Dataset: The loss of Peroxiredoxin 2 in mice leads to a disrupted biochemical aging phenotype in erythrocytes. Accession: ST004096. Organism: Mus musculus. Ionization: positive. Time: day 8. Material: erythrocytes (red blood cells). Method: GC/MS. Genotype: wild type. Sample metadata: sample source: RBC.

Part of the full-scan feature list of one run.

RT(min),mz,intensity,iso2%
5.11,72.2,4.2e5,-
5.13,191.1,4.2e5,-
5.31,281.1,2.9e5,-
5.32,92.1,2.3e6,1
5.32,148.2,1.2e6,4
5.32,147.1,1.1e6,-
5.32,78.1,3.0e5,-
5.32,91.1,3.7e6,-
5.32,65.1,4.2e5,-
5.32,105.2,3.3e5,-
5.38,188.2,2.8e5,-
5.42,73.0,5.2e6,9
5.42,221.1,1.8e6,12
5.42,147.1,1.6e6,14
5.42,225.1,6.1e5,-
5.42,248.1,5.3e5,-
5.42,72.0,4.2e5,-
5.42,151.1,3.7e5,-
5.42,336.2,3.6e5,-
5.42,206.4,2.8e5,-
5.45,126.1,1.5e6,-
5.45,56.1,5.9e5,-
5.46,71.1,7.6e5,-
5.46,84.1,4.9e5,-
5.46,99.1,4.7e5,-
5.46,70.1,4.7e5,-
5.47,125.5,4.8e5,-
5.57,73.1,4.7e6,-
5.57,221.1,2.4e6,11
5.57,225.1,1.5e6,10
5.57,248.1,5.3e5,-
5.57,188.2,3.1e5,-
5.57,205.1,2.9e5,-
5.57,72.2,3.4e5,-
5.63,72.1,5.0e5,-
5.64,73.0,4.1e6,-
5.64,147.1,1.9e6,13
5.64,192.1,5.1e5,-
5.64,174.0,5.0e5,-
5.64,77.0,4.7e5,-
5.64,151.1,4.6e5,-
5.64,146.5,4.2e5,-
5.64,103.1,4.1e5,9
5.64,281.2,3.1e5,8
5.70,100.1,8.5e5,-
5.79,211.1,2.9e5,-
5.82,174.3,7.8e5,10
5.82,174.1,5.0e5,16
5.99,146.7,4.4e5,-
5.99,171.1,3.2e5,-
5.99,147.1,1.4e6,9
5.99,189.1,5.4e5,-
6.14,169.9,3.9e5,-
6.18,224.5,3.2e5,-
6.18,146.0,3.0e5,-
6.19,314.1,2.1e7,11
6.19,298.0,1.6e7,-
6.19,283.1,8.9e6,15
6.19,211.0,7.8e6,8
6.19,297.0,4.8e6,-
6.19,296.2,2.9e6,-
6.19,71.9,1.9e6,-
6.19,181.0,1.6e6,-
6.19,295.3,1.4e6,-
6.19,303.1,1.2e6,7
6.19,294.5,1.1e6,-
6.19,151.1,1.0e6,20
6.19,206.2,9.7e5,-
6.19,269.1,9.6e5,12
6.19,221.2,9.4e5,-
6.19,130.5,6.0e5,-
6.19,183.0,5.0e5,11
6.19,167.0,4.8e5,-
6.19,253.0,4.2e5,-
6.19,292.9,4.1e5,-
6.19,281.8,4.0e5,-
6.19,255.1,3.9e5,11
6.19,118.1,3.6e5,-
6.19,222.2,3.2e5,-
6.19,89.1,3.0e5,-
6.19,299.1,1.6e8,12
6.19,73.0,6.4e7,6
6.19,133.0,1.2e7,-
6.19,207.1,7.8e6,22
6.19,147.1,6.4e6,11
6.19,191.1,5.3e6,-
6.19,193.1,5.1e6,28
6.19,91.1,3.9e6,-
6.19,135.0,3.8e6,-
6.19,225.1,3.7e6,27
6.19,295.7,2.6e6,-
6.19,131.0,2.2e6,-
6.19,59.1,2.0e6,29
6.19,205.1,1.9e6,-
6.19,192.1,1.8e6,-
6.19,115.0,1.8e6,-
6.19,312.8,1.6e6,-
6.19,189.0,1.6e6,-
6.19,77.0,1.5e6,-
6.19,119.0,1.5e6,-
6.19,132.1,1.2e6,-
6.19,162.2,1.2e6,-
6.19,137.0,1.2e6,13
6.19,282.2,1.1e6,-
6.19,210.1,1.1e6,-
6.19,71.1,1.0e6,-
6.19,121.0,1.0e6,-
6.19,190.2,1.0e6,-
6.19,117.0,9.9e5,-
6.19,103.0,9.7e5,-
6.19,105.0,8.6e5,-
6.19,311.9,7.5e5,-
6.19,165.0,6.8e5,-
6.19,177.0,6.7e5,-
6.19,179.1,6.4e5,-
6.19,58.1,6.0e5,-
6.19,267.1,5.5e5,-
6.19,116.1,5.4e5,-
6.19,57.1,5.2e5,-
6.19,70.1,5.0e5,-
6.19,163.0,4.9e5,-
6.19,120.1,4.6e5,-
6.19,310.9,4.5e5,-
6.19,104.1,4.3e5,-
6.19,223.2,4.1e5,-
6.19,281.2,4.0e5,-
6.19,197.1,3.8e5,-
6.19,55.2,3.7e5,-
6.19,178.1,3.6e5,-
6.19,107.0,3.6e5,-
6.19,123.0,3.6e5,-
6.19,188.1,3.5e5,-
6.19,180.1,3.4e5,-
6.19,87.1,3.0e5,-
6.19,89.8,3.0e5,-
6.19,291.1,2.9e5,-
6.20,92.1,2.8e6,2
6.20,313.2,1.6e6,-
6.20,90.3,6.9e5,-
6.20,65.1,4.6e5,-
6.20,78.0,3.8e5,-
6.20,145.1,3.4e5,-
6.22,70.1,6.6e5,-
6.22,160.1,2.9e5,-
6.23,170.2,5.4e5,10
6.23,128.2,2.9e5,-
6.27,72.4,2.9e5,-
6.41,73.1,1.5e6,-
6.43,142.2,2.0e6,6
6.46,341.0,3.3e5,17
6.75,295.2,2.9e5,-
6.75,73.0,2.5e6,-
6.75,207.1,1.7e6,14
6.78,144.1,3.1e5,-
6.91,204.2,2.8e6,10
6.91,218.2,2.0e6,8
6.91,188.2,3.4e5,-
6.91,73.0,2.9e6,18
6.91,147.1,9.0e5,13
6.91,100.1,3.6e5,-
6.91,241.1,1.9e6,7
7.04,216.2,3.7e5,11
7.04,72.1,3.3e5,-
7.09,112.2,3.2e5,-
7.11,73.0,1.6e6,-
7.11,218.2,6.8e5,-
7.11,219.2,5.4e5,24
7.11,117.1,4.7e5,11
7.41,125.2,3.0e5,-
7.41,126.2,1.9e6,-
7.75,72.1,2.9e5,-
7.75,71.1,2.8e5,-
7.75,281.1,3.4e5,12
7.83,133.2,3.4e5,-
7.83,72.3,3.4e5,-
7.83,91.1,4.0e6,-
7.83,92.1,3.9e6,1
7.83,73.1,1.9e6,-
7.83,190.2,1.1e6,-
7.83,147.1,9.9e5,9
7.83,281.1,7.2e5,25
7.83,57.2,6.1e5,-
7.83,77.0,4.9e5,-
7.83,105.1,3.9e5,-
7.83,65.1,3.6e5,-
7.83,90.0,3.5e5,-
7.83,78.1,3.1e5,-
7.88,73.1,1.4e6,-
8.07,147.1,9.0e5,8
8.07,194.7,5.5e5,-
8.07,270.2,5.1e5,9
8.08,196.1,9.0e6,4
8.08,73.0,4.5e6,10
8.08,77.0,7.5e5,10
8.08,72.1,2.8e5,-
8.08,195.4,7.9e5,-
8.12,232.2,6.3e5,7
8.15,156.1,3.0e6,5
8.15,73.0,2.4e6,-
8.15,147.1,9.6e5,-
8.15,155.5,5.0e5,-
8.15,72.2,4.9e5,-
8.15,230.2,3.0e5,-
8.39,115.1,3.0e5,-
8.80,142.1,6.8e5,15
8.80,72.5,5.4e5,-
8.80,70.1,3.2e5,-
8.82,246.2,1.1e6,8
8.82,147.1,5.6e5,-
8.82,128.1,5.0e5,-
8.83,73.0,1.4e6,-
8.83,75.1,4.1e5,-
8.91,146.8,3.2e5,-
8.91,73.2,3.3e5,-
9.30,92.1,3.3e6,2
9.30,91.1,2.9e6,-
9.30,218.3,9.0e5,-
9.35,73.0,4.9e6,11
9.35,277.2,3.5e6,6
9.35,292.3,1.3e6,-
9.35,221.2,6.1e5,7
9.35,293.3,4.9e5,-
9.35,165.1,3.2e5,-
9.35,189.1,2.8e5,-
9.36,57.1,8.6e5,12
9.42,73.1,8.3e5,-
9.42,156.1,4.3e5,-
9.42,84.1,5.6e5,-
9.56,203.2,1.4e6,9
9.56,155.1,3.8e5,-
9.56,71.9,2.8e5,-
9.56,318.3,2.8e5,-
9.57,73.0,4.1e6,17
9.57,227.2,2.3e6,13
9.57,147.1,1.9e6,-
9.57,317.2,6.6e5,-
9.57,128.1,6.2e5,-
9.57,156.1,4.9e5,-
9.57,126.0,4.5e5,-
9.57,216.2,4.5e5,-
9.57,148.1,4.2e5,-
9.57,146.2,4.2e5,-
9.57,226.3,3.1e5,-
9.63,73.0,1.3e6,-
9.63,147.1,6.7e5,-
9.63,217.1,5.2e5,-
9.63,129.1,4.5e5,20
9.72,269.8,5.1e5,-
9.72,243.2,3.8e5,4
9.72,73.0,1.7e7,-
9.72,75.0,1.2e7,4
9.72,117.0,1.2e7,4
9.72,271.2,1.1e7,5
9.72,128.9,5.6e6,-
9.72,132.1,3.6e6,4
9.72,145.1,3.0e6,-
9.72,55.1,2.8e6,-
9.72,131.1,2.3e6,-
9.72,116.1,1.9e6,-
9.72,69.1,1.1e6,-
9.72,57.1,8.9e5,-
9.72,72.0,7.7e5,-
9.72,227.2,6.2e5,17
9.72,61.1,5.3e5,-
9.72,56.1,5.1e5,-
9.72,81.1,4.7e5,-
9.72,67.1,4.6e5,-
9.72,71.2,4.6e5,-
9.72,201.3,4.4e5,6
9.72,95.1,4.3e5,-
9.72,98.1,3.9e5,-
9.72,83.2,3.7e5,-
9.72,97.1,3.7e5,-
9.72,143.1,3.6e5,-
9.72,59.1,3.6e5,-
9.72,269.1,3.5e5,-
9.72,58.1,3.2e5,-
9.72,84.1,3.0e5,-
9.72,54.2,2.9e5,-
9.72,127.5,2.9e5,-
9.72,68.4,2.8e5,-
9.72,105.0,2.8e5,-
9.73,270.4,5.5e5,-
9.74,299.1,7.2e5,-
9.74,357.2,5.1e5,12
9.79,217.1,4.5e5,-
9.83,253.1,6.5e5,-
9.84,73.0,1.2e6,-
9.84,156.1,6.5e5,-
9.84,155.2,5.0e5,-
10.03,299.2,1.4e6,-
10.03,217.3,1.4e6,-
10.03,225.1,1.0e6,-
10.03,216.6,9.6e5,-
10.03,357.2,9.4e5,17
10.03,211.1,8.5e5,22
10.03,146.3,6.7e5,-
10.03,101.1,6.0e5,-
10.03,215.8,5.7e5,-
10.03,301.1,5.1e5,-
10.03,71.1,4.1e5,-
10.03,315.2,4.0e5,21
10.03,145.8,3.7e5,-
10.03,387.2,3.5e5,-
10.03,210.3,3.3e5,-
10.03,73.0,2.3e7,8
10.03,218.2,2.1e7,8
10.03,226.1,8.9e6,-
10.03,147.1,4.7e6,7
10.03,228.1,3.5e6,4
10.03,217.2,2.3e6,-
10.03,100.1,2.3e6,-
10.03,300.2,1.3e6,-
10.03,71.9,8.4e5,-
10.03,125.0,7.9e5,-
10.03,130.0,5.8e5,-
10.03,59.1,5.5e5,-
10.03,133.1,5.4e5,-
10.03,131.1,5.3e5,-
10.03,132.1,5.2e5,-
10.03,302.2,4.7e5,18
10.03,328.1,4.4e5,23
10.03,103.0,3.6e5,-
10.03,89.1,3.2e5,-
10.03,127.0,3.0e5,-
10.03,58.1,3.0e5,-
10.04,99.2,3.2e5,-
10.12,73.0,7.7e5,-
10.12,142.2,3.6e5,18
10.33,75.0,3.3e5,-
10.51,73.1,1.2e6,-
10.61,92.1,3.6e6,1
10.61,91.1,2.8e6,-
10.61,246.3,5.4e5,-
10.61,57.2,5.2e5,-
10.61,55.1,3.0e5,-
10.61,133.2,3.5e5,12
10.73,73.0,1.8e6,-
10.73,174.1,9.5e5,8
10.73,317.2,8.6e5,14
10.73,156.2,5.1e5,7
10.74,128.0,3.5e5,30
11.36,117.1,1.8e6,5
11.36,313.3,1.5e6,-
11.36,75.0,1.5e6,9
11.36,132.0,4.8e5,-
11.36,72.3,4.8e5,-
11.36,116.1,2.8e5,-
11.36,73.1,2.3e6,-
11.36,129.0,1.0e6,29
11.36,55.1,4.4e5,-
11.36,74.1,4.1e5,-
11.54,147.1,4.3e5,13
11.54,73.1,6.9e5,-
11.54,217.2,4.0e5,-
11.54,305.3,2.8e5,-
11.62,274.3,7.3e5,-
11.62,275.4,3.0e5,-
11.62,92.1,4.8e6,1
11.62,91.1,3.9e6,-
11.62,57.2,5.8e5,-
11.62,133.1,3.4e5,-
11.62,71.1,3.0e5,-
11.62,105.1,3.0e5,-
11.62,55.1,3.0e5,-
11.93,299.2,9.9e5,16
11.93,73.0,9.6e5,-
11.93,211.1,3.9e5,10
12.01,147.1,6.0e5,15
12.01,299.2,5.7e5,15
12.01,227.1,3.3e5,14
12.02,73.0,1.8e6,-
12.02,191.2,3.0e5,-
12.06,75.0,7.3e5,14
12.06,117.0,5.0e5,12
12.06,129.0,4.3e5,15
12.06,339.4,3.1e5,-
12.15,73.1,2.2e6,-
12.15,117.1,1.5e6,3
12.15,75.0,1.0e6,14
12.15,129.1,7.9e5,22
12.15,341.3,7.7e5,-
12.15,72.4,5.2e5,-
12.15,132.0,5.0e5,-
12.15,145.2,4.9e5,-
12.15,55.1,3.5e5,-
12.15,74.1,3.5e5,-
12.15,342.4,3.4e5,5
12.41,92.1,4.3e6,2
12.41,91.1,3.3e6,-
12.41,302.3,1.0e6,4
12.41,57.1,5.4e5,-
12.41,55.1,4.3e5,-
12.41,133.2,4.0e5,12
12.41,71.1,3.7e5,-
12.41,104.1,2.9e5,-
12.51,73.1,8.9e5,-
12.51,299.3,2.9e5,15
12.57,387.2,7.7e5,18
12.57,217.2,3.7e5,-
